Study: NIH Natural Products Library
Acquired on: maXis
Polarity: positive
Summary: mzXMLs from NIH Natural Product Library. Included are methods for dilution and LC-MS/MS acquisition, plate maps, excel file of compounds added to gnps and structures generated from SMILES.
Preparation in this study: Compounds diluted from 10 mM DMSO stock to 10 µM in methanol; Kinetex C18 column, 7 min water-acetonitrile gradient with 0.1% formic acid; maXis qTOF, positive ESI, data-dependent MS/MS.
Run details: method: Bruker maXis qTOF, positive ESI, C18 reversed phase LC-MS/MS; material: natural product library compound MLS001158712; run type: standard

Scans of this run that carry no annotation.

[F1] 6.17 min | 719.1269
117.072 27
133.081 17
162.936 23
219.107 29
278.899 25
279.058 24
292.883 16
322.200 20
324.867 19
368.365 19
371.159 100
371.197 29
372.162 24
373.163 41
377.180 17
385.368 18
411.110 16
435.176 19
452.903 22
454.976 22
491.322 18
541.139 16
559.087 16
596.177 20
611.180 25
615.325 18
714.908 20
717.448 18

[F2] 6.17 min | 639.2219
198.852 42
199.088 39
204.087 62
216.927 56
283.267 83
294.903 52
317.974 59
345.207 55
347.181 39
353.259 54
365.129 37
368.942 39
371.158 100
372.153 56
385.161 35
387.164 54
419.208 51
429.148 42
459.295 44
490.096 24
492.814 37
549.342 41
582.336 45
582.668 80
596.333 38
636.315 32
636.435 34
637.380 41

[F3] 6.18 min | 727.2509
107.970 41
154.997 49
155.067 64
156.075 53
199.097 46
216.093 40
244.132 43
248.120 57
255.119 39
312.138 51
346.066 52
357.172 57
366.077 43
371.160 100
374.795 61
377.165 60
401.067 49
413.276 44
420.174 44
423.723 39
463.245 48
534.162 51
597.024 54
641.115 46
648.224 62
670.392 52
723.432 39
723.973 43

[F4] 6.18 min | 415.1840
201.093 69
221.956 62
223.935 44
246.077 77
297.280 77
301.143 81
311.298 67
333.236 63
369.864 92
371.141 100
372.153 52
373.152 69
391.141 77
392.145 98
409.973 67

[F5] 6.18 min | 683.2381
156.082 94
164.914 69
169.078 84
200.109 67
214.116 92
216.092 90
239.111 82
257.135 84
287.142 84
288.141 65
333.192 94
357.142 71
365.126 67
371.172 75
399.693 73
419.208 71
435.205 67
448.901 65
475.000 65
500.202 100
532.034 63
585.482 65
597.327 67
598.316 63
599.316 63
640.207 65
681.407 65
681.506 65

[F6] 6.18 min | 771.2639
158.972 58
199.139 75
216.924 64
243.968 47
292.856 27
299.866 49
333.945 29
354.930 56
357.149 73
360.875 63
385.912 41
387.125 61
400.705 30
439.129 76
443.297 100
457.114 51
479.169 53
491.322 42
504.042 37
518.157 49
523.280 85
548.708 37
561.160 41
583.095 30
635.748 78
649.035 32
663.520 61
769.450 47

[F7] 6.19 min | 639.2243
107.964 68
130.970 68
135.000 45
142.060 58
155.067 63
157.081 53
165.917 59
169.083 60
199.085 71
236.925 64
241.923 53
243.120 47
263.092 55
277.117 64
288.151 52
301.150 53
361.231 55
365.130 100
367.255 49
373.157 48
374.930 49
375.192 60
386.182 48
462.149 52
567.292 49
604.839 47
606.382 53
608.325 47

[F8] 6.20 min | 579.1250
148.819 3
164.135 2
184.072 3
186.984 4
196.089 2
202.017 2
216.980 3
233.190 4
245.074 11
249.058 3
276.862 3
296.704 4
299.697 2
301.139 100
302.142 32
302.228 4
303.149 4
303.822 2
304.159 5
306.293 5
315.697 2
319.139 4
357.142 2
365.065 2
371.167 7
415.865 3
459.842 2
577.382 5

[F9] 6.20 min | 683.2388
142.062 77
157.073 62
171.069 91
200.086 61
227.197 86
230.107 62
251.009 77
301.143 61
309.359 66
315.183 70
331.173 64
356.852 59
372.165 61
375.192 66
419.184 80
419.224 59
475.534 80
492.527 69
508.561 62
511.167 62
598.298 100
606.250 72
624.293 92
627.969 62
639.401 67
655.302 67
669.732 64
680.504 95

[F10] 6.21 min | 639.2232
117.068 62
128.949 55
155.072 54
200.098 52
205.160 59
234.006 55
234.274 55
259.116 62
287.132 54
301.150 72
350.870 62
361.190 100
362.190 59
362.219 76
365.144 59
365.206 52
371.811 61
379.216 83
391.208 55
446.151 79
463.935 69
482.119 54
487.962 58
542.724 54
548.405 55
561.396 59
607.510 69
637.330 58

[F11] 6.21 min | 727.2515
171.084 71
183.093 88
219.092 58
237.968 41
240.921 66
283.260 83
293.136 93
301.138 80
324.018 86
327.834 80
343.136 53
366.912 51
371.167 58
378.821 59
383.145 53
390.158 58
419.192 85
422.478 54
431.415 75
438.267 58
449.192 58
451.253 47
480.800 42
532.503 100
549.184 51
693.021 64
695.460 46
724.605 49

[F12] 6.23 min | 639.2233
139.136 53
155.064 59
155.082 80
156.067 58
170.091 61
186.076 55
199.094 68
215.090 54
218.913 54
221.106 58
271.156 66
279.056 100
287.139 65
301.144 57
315.187 53
331.172 91
352.814 54
365.129 61
376.211 62
391.198 62
506.874 57
513.284 58
553.301 62
555.301 65
573.018 64
595.628 58
612.839 57
615.972 55

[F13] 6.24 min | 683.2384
112.047 54
127.035 52
133.067 41
156.075 46
172.067 45
217.070 45
232.082 42
256.137 35
301.145 41
318.830 50
333.861 43
338.884 47
339.158 35
371.165 95
382.171 58
382.845 43
401.167 45
403.226 35
482.844 42
506.126 43
516.911 35
524.751 39
556.826 53
558.295 53
598.331 100
651.425 43
680.435 36
681.423 49

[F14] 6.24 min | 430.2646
109.105 10
113.090 2
150.858 7
258.093 5
263.202 7
282.293 5
287.746 5
297.277 6
298.063 6
311.294 100
312.295 20
324.329 6
324.849 4
325.319 3
325.700 3
333.018 6
358.836 4
371.155 5
371.198 5
372.153 8
373.152 7
388.218 7
404.662 2

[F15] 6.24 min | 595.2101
112.051 30
147.822 32
156.067 40
166.086 34
170.092 48
171.063 29
176.037 43
188.060 38
201.107 34
227.121 29
259.159 30
260.898 45
287.155 29
306.116 43
317.113 48
319.223 31
332.176 31
371.149 47
400.661 39
411.441 44
436.368 36
470.275 32
509.267 100
510.281 49
523.990 30
562.350 30
593.319 33
593.494 36

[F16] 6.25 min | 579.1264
101.992 6
114.123 7
129.863 4
193.049 5
208.101 8
222.199 7
226.944 7
241.208 4
245.065 6
261.986 9
274.143 8
288.911 3
301.140 100
301.213 5
301.350 3
302.144 34
302.750 1
303.145 10
304.981 7
305.169 6
319.148 8
372.173 5
434.686 1
443.200 3
496.035 2
555.108 6
576.888 4
577.136 6

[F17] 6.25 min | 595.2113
109.963 38
111.040 32
127.036 68
155.064 100
157.041 34
157.066 39
158.052 44
170.091 36
171.062 74
185.083 39
200.098 51
215.082 36
259.108 64
271.155 32
286.902 35
288.146 42
301.137 54
316.173 32
317.116 31
318.172 35
323.140 45
331.171 68
347.184 36
371.169 67
491.709 37
509.276 58
510.253 31
510.285 66

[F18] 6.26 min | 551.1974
100.907 39
111.044 47
128.953 53
129.988 49
155.099 38
156.069 47
160.018 48
169.083 42
171.062 47
199.092 78
212.801 49
215.088 51
237.848 62
241.787 55
246.111 44
250.861 63
272.126 40
272.153 48
287.140 100
315.172 53
334.326 62
365.224 89
425.202 42
465.243 96
466.244 53
480.206 41
515.767 39
518.437 51

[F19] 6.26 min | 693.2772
135.002 71
139.009 71
191.058 73
191.966 77
236.891 57
279.148 43
301.133 70
306.973 57
311.298 71
324.236 86
365.365 59
368.216 100
371.159 75
374.240 88
385.173 73
413.097 79
419.183 68
431.162 55
464.852 77
496.815 61
499.147 45
519.634 61
530.827 61
549.490 55
553.290 48
560.857 75
591.167 54
594.128 68

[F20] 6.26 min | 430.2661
95.086 9
121.101 11
121.985 10
123.989 6
149.127 12
181.079 11
204.067 11
216.109 6
217.090 12
223.899 3
224.922 5
232.792 17
311.295 100
311.350 9
312.290 21
313.299 9
316.053 4
324.325 6
372.164 6
373.148 8
374.167 7
412.098 11
425.100 3

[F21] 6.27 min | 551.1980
111.042 33
140.081 31
143.065 33
156.077 28
170.086 35
171.064 55
172.074 38
180.870 30
186.105 34
206.902 33
215.104 31
218.071 32
259.114 32
287.146 59
288.769 30
303.137 54
303.187 33
369.240 30
385.888 29
425.210 54
426.219 34
442.915 30
443.204 35
456.718 35
465.245 100
466.248 57
467.250 38
469.451 38

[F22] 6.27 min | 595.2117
158.964 69
173.964 72
186.084 62
201.104 68
206.056 63
230.118 61
232.088 62
243.121 100
260.840 51
262.108 59
271.146 63
301.144 51
306.147 55
315.179 63
319.146 79
328.201 58
331.170 61
347.199 56
358.926 51
361.710 51
371.158 61
469.222 62
511.842 52
517.354 62
574.214 51
581.793 52
583.296 65
592.358 83

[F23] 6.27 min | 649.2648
107.966 60
187.119 84
217.082 78
226.956 47
302.145 53
305.065 46
345.236 59
349.186 49
351.328 63
361.866 50
371.160 100
372.156 59
393.154 68
401.697 49
430.835 51
466.570 60
481.262 47
491.096 46
506.421 60
526.470 62
541.157 46
543.869 63
558.113 57
579.237 69
589.513 47
603.434 72
640.281 47
646.425 49

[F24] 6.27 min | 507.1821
111.042 24
112.053 32
142.062 22
153.014 28
155.067 23
167.034 23
185.078 25
186.105 28
226.947 31
232.082 25
243.114 23
287.138 32
287.951 28
298.008 23
306.094 25
313.010 27
333.057 23
371.156 100
371.178 34
372.175 26
421.220 46
435.159 23
452.212 30
453.322 25
468.235 28
484.581 29
491.392 28
505.333 27

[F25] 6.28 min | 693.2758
128.953 83
132.994 49
190.047 72
215.785 100
218.989 51
224.859 66
278.799 54
301.137 85
301.180 49
341.089 57
361.075 89
371.159 69
372.173 60
413.275 45
416.863 48
426.891 62
454.055 54
487.236 43
492.968 55
499.067 51
525.288 75
545.035 72
568.211 57
581.361 75
595.895 49
614.149 54
632.159 46
689.498 49

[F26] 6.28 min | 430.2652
121.965 25
131.047 28
134.975 21
146.150 15
155.047 13
175.077 22
181.084 22
216.109 27
216.253 6
259.078 22
269.784 13
289.297 27
301.139 22
311.293 100
312.295 28
324.325 22
325.104 27
360.247 7
368.716 3
428.294 15

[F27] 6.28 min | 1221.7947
132.987 21
135.000 32
163.071 31
175.957 30
226.950 30
238.281 23
254.940 25
301.138 100
302.145 47
303.142 25
304.149 31
318.268 22
371.155 26
401.848 25
417.225 21
421.235 35
495.366 26
553.117 30
553.365 20
713.838 29
721.329 25
737.692 30
816.772 32
819.043 23
844.331 23
859.697 23
868.789 28
943.959 21

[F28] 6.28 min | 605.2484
132.054 100
189.112 75
229.081 10
322.936 53
325.265 29
361.922 73
371.150 82
371.185 80
374.818 75
378.921 65
385.251 73
419.187 57
422.973 35
427.133 71
451.802 73
464.479 33
475.264 65
550.419 80
554.067 80
561.282 47
562.168 78
566.125 49
589.837 57
591.574 25
592.722 84
602.110 53
603.400 69
605.245 90

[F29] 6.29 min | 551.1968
111.040 78
117.961 63
127.035 98
142.058 80
144.186 52
156.075 74
170.933 69
171.066 63
199.091 74
200.098 67
218.074 74
271.080 57
287.149 57
323.176 91
345.300 56
376.218 56
396.283 63
419.172 65
425.207 50
426.201 76
438.191 74
442.208 78
465.237 61
466.237 69
483.203 100
486.810 56
495.305 72
519.303 57

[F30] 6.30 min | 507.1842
141.958 48
143.094 51
156.075 53
171.062 60
176.013 48
184.104 62
213.833 48
215.092 57
218.092 58
230.122 48
244.058 57
262.099 49
276.279 55
279.028 53
325.355 51
329.887 51
330.867 53
342.012 49
371.166 100
371.800 55
372.168 64
381.191 58
389.171 62
401.179 55
404.883 71
421.223 97
427.941 52
460.156 51
